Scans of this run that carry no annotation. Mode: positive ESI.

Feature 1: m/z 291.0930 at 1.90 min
123.0437, Intensität 40
139.0388, Intensität 100
140.0440, Intensität 16
147.0435, Intensität 12
165.0538, Intensität 23
166.0573, Intensität 8
207.0601, Intensität 13
208.0772, Intensität 8
233.0705, Intensität 23
249.0773, Intensität 11
251.0803, Intensität 23
273.0721, Intensität 12
287.0582, Intensität 8
291.0893, Intensität 21

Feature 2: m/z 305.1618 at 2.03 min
123.0442, Intensität 42
137.0603, Intensität 100
138.0626, Intensität 53
153.0538, Intensität 42
155.1020, Intensität 40
174.0285, Intensität 49
210.1109, Intensität 40
221.0449, Intensität 40
233.0659, Intensität 42
243.0935, Intensität 43
245.1156, Intensität 45
285.0740, Intensität 42
285.2821, Intensität 43
288.0356, Intensität 49

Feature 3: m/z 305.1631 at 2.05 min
137.0596, Intensität 100
138.0623, Intensität 18
149.1316, Intensität 18
155.0327, Intensität 16
163.0376, Intensität 17
185.0788, Intensität 16
208.9454, Intensität 17
215.1057, Intensität 15
216.0251, Intensität 15
227.1519, Intensität 18
241.0735, Intensität 16
259.0653, Intensität 18
285.2839, Intensität 25
286.2871, Intensität 20

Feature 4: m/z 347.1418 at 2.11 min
125.0612, Intensität 17
133.0871, Intensität 11
141.0501, Intensität 7
153.0540, Intensität 13
154.0608, Intensität 11
155.0339, Intensität 8
165.0793, Intensität 12
170.0581, Intensität 12
171.0958, Intensität 7
185.0809, Intensität 100
186.0825, Intensität 15
211.0793, Intensität 8
327.1602, Intensität 8
345.0875, Intensität 8

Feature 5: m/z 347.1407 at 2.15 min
95.0131, Intensität 22
110.0335, Intensität 12
124.0785, Intensität 8
125.0600, Intensität 18
127.0414, Intensität 12
139.0409, Intensität 18
153.0543, Intensität 23
154.0627, Intensität 13
170.0579, Intensität 11
181.0001, Intensität 8
185.0814, Intensität 100
186.0849, Intensität 25
232.0593, Intensität 9
328.2043, Intensität 9

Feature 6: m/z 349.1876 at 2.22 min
121.0676, Intensität 3
133.0905, Intensität 3
139.0370, Intensität 5
153.0547, Intensität 6
170.0287, Intensität 3
175.0768, Intensität 3
185.0812, Intensität 27
186.0843, Intensität 6
209.0951, Intensität 3
223.9841, Intensität 4
289.1515, Intensität 3
313.2080, Intensität 4
347.1693, Intensität 4
349.1839, Intensität 100

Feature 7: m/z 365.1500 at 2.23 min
131.0729, Intensität 91
134.0371, Intensität 91
167.0965, Intensität 86
170.0961, Intensität 86
185.0779, Intensität 95
232.0747, Intensität 100
284.0179, Intensität 95
302.1398, Intensität 95
323.0909, Intensität 91
329.1405, Intensität 91
334.1405, Intensität 91
339.1086, Intensität 95
341.1766, Intensität 91
346.1226, Intensität 100

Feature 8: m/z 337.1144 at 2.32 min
225.2263, Intensität 96
243.1771, Intensität 83
250.0142, Intensität 100
278.1479, Intensität 91
289.0588, Intensität 87
296.0434, Intensität 100
317.1006, Intensität 87
335.1559, Intensität 100
335.2226, Intensität 61

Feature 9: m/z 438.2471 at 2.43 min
127.0705, Intensität 61
133.0858, Intensität 64
159.0739, Intensität 56
197.0609, Intensität 56
228.9504, Intensität 67
243.0842, Intensität 61
265.1013, Intensität 61
276.0365, Intensität 72
305.1073, Intensität 100
328.0914, Intensität 61
331.2138, Intensität 64
345.0578, Intensität 64
360.1430, Intensität 58
381.0690, Intensität 58

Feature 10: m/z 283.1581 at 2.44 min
101.0637, Intensität 13
111.0420, Intensität 15
141.0925, Intensität 15
151.1487, Intensität 13
154.1292, Intensität 14
179.0820, Intensität 15
201.1923, Intensität 16
206.0672, Intensität 18
229.0737, Intensität 15
255.2154, Intensität 16
265.1418, Intensität 32
265.1823, Intensität 15
266.1444, Intensität 23
281.1346, Intensität 100

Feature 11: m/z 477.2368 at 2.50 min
173.0622, Intensität 7
194.1109, Intensität 7
210.1082, Intensität 8
214.0981, Intensität 7
215.1145, Intensität 6
227.1072, Intensität 7
265.1371, Intensität 8
273.0686, Intensität 7
311.0548, Intensität 7
315.1234, Intensität 11
371.1678, Intensität 8
458.2780, Intensität 7
475.1282, Intensität 7
477.2302, Intensität 100

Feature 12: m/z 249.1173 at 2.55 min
91.0535, Intensität 8
115.0564, Intensität 11
157.0867, Intensität 21
159.0835, Intensität 12
175.0981, Intensität 12
187.0747, Intensität 24
191.1418, Intensität 9
208.1530, Intensität 8
211.1311, Intensität 8
217.0754, Intensität 8
219.1029, Intensität 9
221.1160, Intensität 9
233.1206, Intensität 10
249.1134, Intensität 100

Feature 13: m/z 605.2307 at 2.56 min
157.0568, Intensität 88
171.0749, Intensität 96
204.1311, Intensität 83
245.1298, Intensität 100
250.1212, Intensität 100
267.1538, Intensität 83
272.9961, Intensität 83
286.1357, Intensität 88
303.1460, Intensität 96
325.9953, Intensität 92
339.1815, Intensität 100
355.2252, Intensität 88
435.0853, Intensität 92
452.6811, Intensität 100

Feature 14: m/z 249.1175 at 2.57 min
115.0563, Intensität 73
128.0616, Intensität 71
136.0724, Intensität 32
141.0685, Intensität 31
143.0457, Intensität 33
155.0451, Intensität 31
157.0862, Intensität 75
169.1017, Intensität 37
179.1041, Intensität 35
187.0753, Intensität 53
191.1111, Intensität 49
213.1120, Intensität 100
219.1336, Intensität 53
231.1211, Intensität 61

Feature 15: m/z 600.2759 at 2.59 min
127.0368, Intensität 10
153.0537, Intensität 9
157.0642, Intensität 11
179.0500, Intensität 8
205.0922, Intensität 11
219.1080, Intensität 10
233.1069, Intensität 8
243.0066, Intensität 8
249.1127, Intensität 100
250.1138, Intensität 32
251.1292, Intensität 10
257.1309, Intensität 10
267.1224, Intensität 44
268.1262, Intensität 20

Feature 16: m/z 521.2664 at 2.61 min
175.0379, Intensität 49
194.0304, Intensität 49
203.0983, Intensität 45
211.1004, Intensität 41
260.0914, Intensität 45
267.1540, Intensität 51
279.1234, Intensität 100
281.1348, Intensität 63
285.0436, Intensität 49
307.1466, Intensität 69
411.8450, Intensität 49
501.2786, Intensität 92
519.1638, Intensität 43
519.2059, Intensität 55

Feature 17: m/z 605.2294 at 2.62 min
133.0948, Intensität 9
160.0482, Intensität 8
164.9623, Intensität 8
231.1213, Intensität 8
245.0128, Intensität 10
250.1179, Intensität 15
261.1088, Intensität 10
348.9537, Intensität 8
365.1346, Intensität 17
409.2226, Intensität 8
431.1626, Intensität 11
524.9566, Intensität 9
602.7294, Intensität 9
605.2228, Intensität 100

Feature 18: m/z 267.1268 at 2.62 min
115.0545, Intensität 19
116.0620, Intensität 21
117.0650, Intensität 14
128.0632, Intensität 16
129.0683, Intensität 12
141.0708, Intensität 12
189.0898, Intensität 13
221.1153, Intensität 19
231.1041, Intensität 15
237.1097, Intensität 15
249.1126, Intensität 100
250.1131, Intensität 33
265.1011, Intensität 17
265.1446, Intensität 28

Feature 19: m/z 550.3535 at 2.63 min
115.9555, Intensität 8
133.0849, Intensität 11
159.0688, Intensität 9
177.1113, Intensität 14
207.1301, Intensität 9
239.1470, Intensität 12
277.1605, Intensität 11
284.1721, Intensität 8
410.0755, Intensität 10
481.2539, Intensität 12
533.3152, Intensität 100
534.3184, Intensität 24
539.4864, Intensität 9
550.3468, Intensität 39

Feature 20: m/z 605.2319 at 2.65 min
231.1061, Intensität 72
238.1068, Intensität 66
250.1169, Intensität 97
251.1146, Intensität 100
267.1560, Intensität 66
320.1667, Intensität 72
329.0678, Intensität 66
365.1377, Intensität 94
375.1346, Intensität 66
447.1084, Intensität 66
475.2387, Intensität 69
479.6785, Intensität 69
521.1689, Intensität 69
602.5634, Intensität 66

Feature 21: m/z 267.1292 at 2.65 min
115.0543, Intensität 6
129.0709, Intensität 7
131.0875, Intensität 6
141.0695, Intensität 10
142.0789, Intensität 6
187.0766, Intensität 8
188.0849, Intensität 6
189.0928, Intensität 6
219.1031, Intensität 8
231.0995, Intensität 7
249.1122, Intensität 100
250.1144, Intensität 20
251.1184, Intensität 6
265.1430, Intensität 6

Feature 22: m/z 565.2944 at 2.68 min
97.0216, Intensität 30
159.1190, Intensität 38
181.0470, Intensität 62
181.0990, Intensität 30
210.0993, Intensität 31
224.1207, Intensität 30
267.1574, Intensität 47
290.0534, Intensität 30
323.1905, Intensität 32
337.1001, Intensität 58
509.5070, Intensität 35
545.3026, Intensität 36
563.1392, Intensität 100
563.1873, Intensität 35

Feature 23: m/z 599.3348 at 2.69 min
153.0193, Intensität 26
202.0599, Intensität 26
216.0777, Intensität 26
249.1111, Intensität 100
267.1254, Intensität 45
268.1200, Intensität 23
283.1523, Intensität 31
289.0706, Intensität 26
329.1436, Intensität 29
337.1031, Intensität 33
353.3125, Intensität 23
364.0622, Intensität 23
417.1190, Intensität 24
461.2018, Intensität 26

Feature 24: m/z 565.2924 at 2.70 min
181.0527, Intensität 38
193.0458, Intensität 28
243.0532, Intensität 26
267.1605, Intensität 41
296.0707, Intensität 23
365.1275, Intensität 34
404.2309, Intensität 29
409.7377, Intensität 27
433.1118, Intensität 31
507.4957, Intensität 24
545.3022, Intensität 31
547.2401, Intensität 24
549.9549, Intensität 25
563.1356, Intensität 100

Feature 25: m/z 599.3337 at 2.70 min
94.0813, Intensität 44
129.0571, Intensität 63
147.0648, Intensität 78
149.0927, Intensität 41
185.9469, Intensität 46
221.1247, Intensität 41
249.1126, Intensität 100
251.1279, Intensität 41
253.1456, Intensität 41
289.0683, Intensität 100
417.1192, Intensität 67
451.1276, Intensität 59
579.3384, Intensität 46
597.2434, Intensität 56

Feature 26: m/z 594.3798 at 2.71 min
147.0629, Intensität 14
177.1125, Intensität 20
189.1132, Intensität 15
197.0915, Intensität 20
248.1504, Intensität 11
257.0194, Intensität 11
263.0884, Intensität 12
289.0690, Intensität 18
291.0861, Intensität 12
303.0847, Intensität 13
525.8500, Intensität 11
577.3428, Intensität 100
578.3370, Intensität 26
594.3720, Intensität 75

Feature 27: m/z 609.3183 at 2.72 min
137.0296, Intensität 10
155.0698, Intensität 8
181.0668, Intensität 8
289.0655, Intensität 10
289.1669, Intensität 9
303.0546, Intensität 18
321.1422, Intensität 8
327.2059, Intensität 10
365.1389, Intensität 10
476.8785, Intensität 9
502.7977, Intensität 8
549.1857, Intensität 10
607.2271, Intensität 12
609.3102, Intensität 100

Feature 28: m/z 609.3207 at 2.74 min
137.0598, Intensität 30
181.0524, Intensität 29
267.1557, Intensität 51
303.0502, Intensität 72
305.1602, Intensität 43
309.1638, Intensität 38
351.1784, Intensität 37
353.1928, Intensität 39
363.0461, Intensität 30
365.1331, Intensität 100
369.2203, Intensität 32
396.1016, Intensität 33
527.6932, Intensität 30
607.2386, Intensität 68

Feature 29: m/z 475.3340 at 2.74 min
117.0048, Intensität 41
151.0361, Intensität 43
159.0738, Intensität 41
181.0427, Intensität 43
267.1638, Intensität 43
269.1335, Intensität 48
297.1441, Intensität 39
346.6807, Intensität 52
473.1708, Intensität 100

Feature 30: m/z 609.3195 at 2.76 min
180.0383, Intensität 46
181.0614, Intensität 46
267.1621, Intensität 89
275.0594, Intensität 44
285.0436, Intensität 46
303.0516, Intensität 100
304.0533, Intensität 65
307.1485, Intensität 61
325.2130, Intensität 46
365.1397, Intensität 96
366.1387, Intensität 52
413.2664, Intensität 69
583.8006, Intensität 44
606.9734, Intensität 50

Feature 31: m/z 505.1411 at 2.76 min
135.0747, Intensität 85
175.0923, Intensität 78
177.1620, Intensität 81
181.0562, Intensität 100
193.0457, Intensität 89
247.0897, Intensität 74
249.1158, Intensität 78
274.1600, Intensität 78
326.1028, Intensität 96
337.1010, Intensität 85
342.1462, Intensität 81
361.7215, Intensität 93
365.1364, Intensität 78
431.1625, Intensität 78

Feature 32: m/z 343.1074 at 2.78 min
97.0336, Intensität 10
105.0338, Intensität 14
153.0916, Intensität 10
163.0745, Intensität 70
181.0496, Intensität 100
182.0513, Intensität 28
199.0603, Intensität 15
202.9935, Intensität 10
210.0676, Intensität 16
233.0901, Intensität 11
248.1311, Intensität 11
323.1442, Intensität 17
325.0908, Intensität 52
341.1965, Intensität 27

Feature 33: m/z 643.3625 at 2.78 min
134.0899, Intensität 83
137.0226, Intensität 83
137.0645, Intensität 70
157.1364, Intensität 83
211.0716, Intensität 67
216.0104, Intensität 67
249.1195, Intensität 67
305.0492, Intensität 87
313.1724, Intensität 70
325.1557, Intensität 73
343.1085, Intensität 100
383.1994, Intensität 70
554.6176, Intensität 83
631.5762, Intensität 97

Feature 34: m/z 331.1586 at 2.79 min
137.0595, Intensität 22
149.0605, Intensität 100
150.0612, Intensität 18
151.0761, Intensität 77
163.0800, Intensität 28
197.0556, Intensität 20
249.0889, Intensität 20
253.1247, Intensität 20
255.0997, Intensität 23
269.1132, Intensität 19
285.1104, Intensität 21
287.1276, Intensität 74
299.1328, Intensität 18
313.1427, Intensität 23

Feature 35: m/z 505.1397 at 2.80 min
113.9774, Intensität 52
137.0614, Intensität 52
182.0581, Intensität 100
209.1553, Intensität 93
215.0299, Intensität 64
265.1434, Intensität 86
267.0762, Intensität 57
284.0746, Intensität 55
291.0375, Intensität 62
322.1229, Intensität 52
340.0535, Intensität 55
385.2251, Intensität 57
391.7417, Intensität 57
411.1153, Intensität 55

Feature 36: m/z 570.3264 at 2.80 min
109.0295, Intensität 81
125.0971, Intensität 88
137.0553, Intensität 85
149.0587, Intensität 96
181.0489, Intensität 85
220.1060, Intensität 85
221.0124, Intensität 92
249.1191, Intensität 85
300.1316, Intensität 85
399.0513, Intensität 92
416.0804, Intensität 85
427.1842, Intensität 88
439.0797, Intensität 88
486.9737, Intensität 100

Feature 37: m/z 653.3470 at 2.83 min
165.1309, Intensität 43
184.0917, Intensität 57
201.0043, Intensität 49
237.1569, Intensität 45
243.0593, Intensität 49
309.1535, Intensität 49
337.1031, Intensität 100
367.1909, Intensität 47
367.2176, Intensität 47
427.2129, Intensität 53
435.7033, Intensität 43
455.1547, Intensität 57
617.5553, Intensität 57
650.3887, Intensität 53

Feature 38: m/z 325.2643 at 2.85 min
101.0996, Intensität 8
107.0717, Intensität 33
163.0985, Intensität 11
163.1336, Intensität 100
164.1327, Intensität 17
165.0926, Intensität 8
165.9700, Intensität 8
182.0983, Intensität 9
267.2700, Intensität 13
285.2781, Intensität 24
303.2913, Intensität 15
307.1524, Intensität 11
323.1453, Intensität 8
323.1889, Intensität 13

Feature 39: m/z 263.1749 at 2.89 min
109.1031, Intensität 7
116.9660, Intensität 7
128.0615, Intensität 7
145.0168, Intensität 9
163.0291, Intensität 10
182.1059, Intensität 100
217.0557, Intensität 18
219.0883, Intensität 15
227.1273, Intensität 10
227.1650, Intensität 14
228.1705, Intensität 9
232.0366, Intensität 10
235.0673, Intensität 15
245.1394, Intensität 16

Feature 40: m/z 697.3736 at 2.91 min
193.1093, Intensität 48
231.0579, Intensität 50
307.1223, Intensität 61
329.1437, Intensität 50
439.2253, Intensität 48
457.1441, Intensität 50
504.2030, Intensität 46
533.1605, Intensität 46
584.8293, Intensität 61
640.1190, Intensität 48
688.2175, Intensität 52
694.2286, Intensität 46
694.4080, Intensität 100
695.4107, Intensität 46

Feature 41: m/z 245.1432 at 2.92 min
107.0860, Intensität 22
108.0859, Intensität 9
125.0961, Intensität 82
126.0986, Intensität 29
135.0816, Intensität 14
143.1051, Intensität 9
171.1019, Intensität 100
179.1085, Intensität 12
185.1118, Intensität 17
189.1131, Intensität 48
190.1165, Intensität 12
205.0809, Intensität 9
209.1134, Intensität 10
227.1281, Intensität 34

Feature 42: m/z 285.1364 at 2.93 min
105.0699, Intensität 74
109.0751, Intensität 74
113.0602, Intensität 68
135.1171, Intensität 59
149.1364, Intensität 76
167.1014, Intensität 100
171.0488, Intensität 68
227.1249, Intensität 68
235.1435, Intensität 62
238.1560, Intensität 62
239.1050, Intensität 62
243.0785, Intensität 74
244.0708, Intensität 71
245.1373, Intensität 71

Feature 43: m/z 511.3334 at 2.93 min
121.0652, Intensität 5
123.1148, Intensität 5
136.0562, Intensität 5
181.0555, Intensität 8
185.0818, Intensität 5
205.1093, Intensität 5
215.0531, Intensität 5
218.0607, Intensität 7
251.1283, Intensität 5
265.1368, Intensität 5
267.1571, Intensität 100
268.1580, Intensität 25
420.2515, Intensität 5
509.2595, Intensität 14

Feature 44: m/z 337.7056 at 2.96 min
133.0859, Intensität 17
144.0741, Intensität 21
146.0928, Intensität 14
189.0448, Intensität 15
199.1159, Intensität 15
251.0814, Intensität 18
254.1448, Intensität 20
315.0540, Intensität 16
318.1972, Intensität 42
318.6990, Intensität 17
329.1874, Intensität 100
329.6868, Intensität 51
330.1879, Intensität 20
337.7075, Intensität 17

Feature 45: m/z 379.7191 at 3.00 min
150.0671, Intensität 23
155.0995, Intensität 9
189.1128, Intensität 15
194.0331, Intensität 10
197.1081, Intensität 9
204.0798, Intensität 9
217.1028, Intensität 8
219.1551, Intensität 11
248.1378, Intensität 100
249.1414, Intensität 18
252.1279, Intensität 10
263.1436, Intensität 10
305.1546, Intensität 13
371.2287, Intensität 12

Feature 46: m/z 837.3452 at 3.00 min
167.0678, Intensität 26
173.0605, Intensität 27
190.0616, Intensität 28
205.0854, Intensität 49
217.0863, Intensität 32
219.0884, Intensität 14
235.0985, Intensität 23
265.1077, Intensität 65
266.1124, Intensität 20
315.0865, Intensität 23
330.1084, Intensität 35
383.1480, Intensität 15
401.1575, Intensität 100
402.1610, Intensität 21

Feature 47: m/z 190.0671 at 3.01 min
97.1011, Intensität 27
101.0916, Intensität 9
101.9590, Intensität 8
107.0848, Intensität 22
125.0964, Intensität 100
128.0742, Intensität 9
135.0808, Intensität 14
147.0449, Intensität 11
149.9718, Intensität 9
158.0824, Intensität 10
171.1018, Intensität 38
172.1035, Intensität 9
174.1229, Intensität 9
175.0398, Intensität 17

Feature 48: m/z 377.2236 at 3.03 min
97.1005, Intensität 4
125.0948, Intensität 8
171.1020, Intensität 91
172.1078, Intensität 12
189.1125, Intensität 100
190.1152, Intensität 8

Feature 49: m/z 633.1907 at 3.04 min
129.0503, Intensität 36
161.1050, Intensität 44
204.1395, Intensität 36
225.0323, Intensität 41
268.9901, Intensität 36
287.0510, Intensität 39
293.1768, Intensität 34
303.0869, Intensität 100
304.0887, Intensität 45
331.9992, Intensität 34
351.2191, Intensität 34
393.0529, Intensität 34
476.1134, Intensität 55
630.1818, Intensität 61

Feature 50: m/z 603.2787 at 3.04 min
139.0149, Intensität 7
191.0402, Intensität 7
209.0516, Intensität 9
227.0586, Intensität 35
245.0699, Intensität 20
246.0762, Intensität 12
263.0815, Intensität 15
264.0803, Intensität 9
322.0727, Intensität 6
415.1609, Intensität 100
416.1661, Intensität 28
417.1690, Intensität 21
419.1680, Intensität 6
433.1727, Intensität 7

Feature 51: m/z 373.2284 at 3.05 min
107.0868, Intensität 11
109.0679, Intensität 8
109.1005, Intensität 25
119.0848, Intensität 8
133.1014, Intensität 13
135.1193, Intensität 39
137.0946, Intensität 11
153.0208, Intensität 10
175.1509, Intensität 36
185.1149, Intensität 11
193.1594, Intensität 39
211.1701, Intensität 100
212.1720, Intensität 36
325.0802, Intensität 10

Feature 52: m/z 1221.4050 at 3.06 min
129.0525, Intensität 15
264.0597, Intensität 12
302.0735, Intensität 13
303.0852, Intensität 100
304.0890, Intensität 34
327.0871, Intensität 12
431.1342, Intensität 16
449.1410, Intensität 12
450.1490, Intensität 12
465.1357, Intensität 20
611.1979, Intensität 59
612.2061, Intensität 12
667.1617, Intensität 16
758.2603, Intensität 12

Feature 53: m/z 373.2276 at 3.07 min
109.1038, Intensität 8
119.0860, Intensität 12
133.0864, Intensität 17
135.1140, Intensität 19
137.0961, Intensität 8
175.1482, Intensität 19
176.1564, Intensität 6
177.1158, Intensität 8
188.1074, Intensität 8
193.1568, Intensität 31
194.1624, Intensität 6
209.1538, Intensität 6
211.1688, Intensität 100
212.1725, Intensität 12

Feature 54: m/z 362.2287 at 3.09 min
109.0647, Intensität 12
133.0843, Intensität 66
155.0995, Intensität 44
163.0749, Intensität 92
164.0776, Intensität 15
175.0948, Intensität 13
177.1101, Intensität 100
199.1256, Intensität 41
221.1389, Intensität 55
239.1543, Intensität 14
243.1522, Intensität 23
265.1629, Intensität 15
309.1938, Intensität 18
343.1534, Intensität 14

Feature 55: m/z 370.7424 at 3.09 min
133.0876, Intensität 41
177.1116, Intensität 29
188.1028, Intensität 25
199.1244, Intensität 17
239.1436, Intensität 17
243.1497, Intensität 22
265.1625, Intensität 17
287.1756, Intensität 15
309.1902, Intensität 15
318.2000, Intensität 14
362.2212, Intensität 100
362.7262, Intensität 57
368.2082, Intensität 13
370.7404, Intensität 23

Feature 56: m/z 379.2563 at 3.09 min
133.0857, Intensität 23
155.0963, Intensität 15
177.1150, Intensität 13
243.1502, Intensität 17
254.1375, Intensität 18
265.1646, Intensität 12
309.1916, Intensität 11
362.2242, Intensität 57
362.7234, Intensität 26
370.7371, Intensität 69
371.2410, Intensität 42
371.7341, Intensität 15
373.2139, Intensität 100
373.7153, Intensität 46

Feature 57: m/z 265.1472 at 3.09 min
107.0497, Intensität 52
157.0517, Intensität 55
191.1114, Intensität 62
202.0626, Intensität 55
205.0836, Intensität 69
205.1177, Intensität 55
209.1156, Intensität 55
213.1127, Intensität 59
218.0606, Intensität 59
225.0442, Intensität 62
231.0184, Intensität 55
249.1476, Intensität 64
263.0817, Intensität 100
263.1256, Intensität 57

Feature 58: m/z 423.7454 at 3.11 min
113.0579, Intensität 12
133.0845, Intensität 16
230.1158, Intensität 29
393.2136, Intensität 15
404.2342, Intensität 34
404.7293, Intensität 15
405.2396, Intensität 17
412.7504, Intensität 41
413.2486, Intensität 44
415.2245, Intensität 74
415.7258, Intensität 100
416.2292, Intensität 16
421.2627, Intensität 18
423.7410, Intensität 55

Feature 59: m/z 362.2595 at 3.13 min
133.0850, Intensität 49
146.0952, Intensität 28
157.9899, Intensität 29
163.0737, Intensität 100
167.0666, Intensität 28
215.1831, Intensität 33
248.1440, Intensität 28
249.1817, Intensität 39
251.2010, Intensität 83
302.0183, Intensität 28
308.2176, Intensität 33
326.2295, Intensität 86
327.2350, Intensität 67
329.1058, Intensität 33

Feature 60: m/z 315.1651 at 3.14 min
94.0485, Intensität 7
105.0689, Intensität 10
107.0499, Intensität 100
108.0549, Intensität 13
133.0649, Intensität 75
149.0601, Intensität 32
149.1024, Intensität 6
150.0657, Intensität 7
182.1466, Intensität 8
191.1090, Intensität 14
225.1129, Intensität 7
260.1844, Intensität 7
279.1266, Intensität 10
313.1616, Intensität 8

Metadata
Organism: Homo sapiens
MS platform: maXis
Material: skin swab
Project: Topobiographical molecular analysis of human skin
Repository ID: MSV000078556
